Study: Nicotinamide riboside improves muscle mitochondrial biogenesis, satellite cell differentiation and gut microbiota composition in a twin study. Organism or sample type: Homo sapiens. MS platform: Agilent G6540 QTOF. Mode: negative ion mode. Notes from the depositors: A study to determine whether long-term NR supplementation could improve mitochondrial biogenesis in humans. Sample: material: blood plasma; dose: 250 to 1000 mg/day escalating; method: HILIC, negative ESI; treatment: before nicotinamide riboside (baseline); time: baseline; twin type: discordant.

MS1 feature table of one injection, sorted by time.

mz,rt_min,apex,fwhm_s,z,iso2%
963.014,0.53,8.1e2,6,-,-
340.994,0.55,9.8e2,6,-,-
714.998,0.55,9.8e2,9,-,-
885.012,0.55,9.1e2,6,-,-
850.997,0.55,8.3e2,7,-,-
228.992,0.56,1.2e3,15,-,-
849.003,0.56,1.1e3,20,-,-
316.994,0.56,9.7e2,4,-,-
507.000,0.58,1.1e3,4,-,-
381.000,0.59,8.2e2,2,-,-
386.990,0.60,1.1e3,6,-,-
703.002,0.60,1.1e3,37,-,-
678.992,0.60,1.0e3,4,-,-
866.997,0.60,9.3e2,5,-,-
246.982,0.60,9.0e2,10,-,-
759.006,0.61,9.3e2,25,-,-
601.006,0.62,9.3e2,5,-,-
899.015,0.62,9.1e2,10,-,-
610.995,0.63,1.2e3,12,-,-
298.997,0.63,1.0e3,4,-,-
721.001,0.63,8.3e2,14,-,-
613.004,0.64,1.2e3,34,-,-
625.004,0.64,1.2e3,15,-,-
663.000,0.64,1.2e3,38,-,-
669.000,0.64,1.2e3,11,-,-
364.993,0.64,1.2e3,10,-,-
691.008,0.64,8.9e2,8,-,-
410.997,0.65,1.2e3,10,-,-
583.000,0.65,1.2e3,14,-,-
412.998,0.65,1.2e3,10,-,-
619.006,0.65,1.2e3,13,-,-
813.005,0.65,1.1e3,35,-,-
917.019,0.65,8.4e2,6,-,-
605.003,0.66,1.2e3,18,-,-
661.005,0.66,1.2e3,30,-,-
666.997,0.66,1.1e3,11,-,-
280.989,0.66,1.1e3,4,-,-
576.998,0.66,1.1e3,11,-,-
792.998,0.66,9.2e2,7,-,-
751.000,0.66,9.2e2,10,-,-
805.000,0.66,8.8e2,24,-,-
328.988,0.66,8.7e2,8,-,-
829.012,0.66,8.6e2,8,-,-
869.001,0.66,8.0e2,7,-,-
207.004,0.66,8.0e2,4,-,-
414.997,0.67,1.2e3,12,-,-
633.000,0.67,1.2e3,15,-,-
644.998,0.67,1.2e3,11,-,-
543.001,0.67,1.1e3,11,-,-
707.006,0.67,1.1e3,16,-,-
461.004,0.67,1.1e3,7,-,-
316.995,0.67,1.0e3,4,-,-
607.008,0.67,1.0e3,4,-,-
725.004,0.67,9.7e2,22,-,-
298.992,0.67,8.8e2,13,-,-
260.997,0.67,8.7e2,11,-,-
283.001,0.67,8.0e2,7,-,-
380.996,0.68,1.2e3,12,-,-
617.002,0.68,1.2e3,34,-,-
428.999,0.68,1.2e3,9,-,-
420.994,0.68,1.2e3,18,-,-
304.987,0.68,1.2e3,9,-,-
286.986,0.68,1.1e3,5,-,-
352.994,0.68,1.0e3,15,-,-
252.990,0.68,9.3e2,8,-,-
544.994,0.69,1.2e3,7,-,-
379.000,0.69,1.2e3,5,-,-
442.992,0.69,1.1e3,20,-,-
342.989,0.69,1.1e3,4,-,-
715.007,0.69,9.8e2,17,-,-
756.997,0.69,9.2e2,10,-,-
611.007,0.69,9.2e2,5,-,-
796.999,0.69,8.6e2,10,-,-
298.997,0.70,1.2e3,7,-,-
284.998,0.70,1.1e3,11,-,-
304.993,0.70,1.0e3,6,-,-
250.994,0.70,8.9e2,4,-,-
620.995,0.70,8.9e2,6,-,-
561.000,0.71,1.2e3,15,-,-
787.008,0.71,1.0e3,12,-,-
486.994,0.72,1.2e3,5,-,-
701.003,0.72,9.8e2,46,-,-
691.000,0.72,9.5e2,23,-,-
722.997,0.72,9.1e2,2,-,-
765.010,0.72,8.6e2,6,-,-
297.000,0.72,8.1e2,4,-,-
178.881,0.73,1.1e3,2,-,-
585.004,0.73,1.1e3,10,-,-
664.999,0.73,9.7e2,6,-,-
288.993,0.73,9.5e2,7,-,-
271.000,0.73,8.0e2,9,-,-
439.000,0.74,1.2e3,8,-,-
731.008,0.74,1.1e3,9,-,-
865.016,0.74,8.2e2,4,-,-
280.985,0.75,1.0e3,6,-,-
727.007,0.75,9.1e2,14,-,-
540.991,0.76,1.1e3,8,-,-
870.546,0.76,1.0e3,12,1,-
590.997,0.76,9.9e2,13,-,-
792.531,0.76,9.4e2,9,-,-
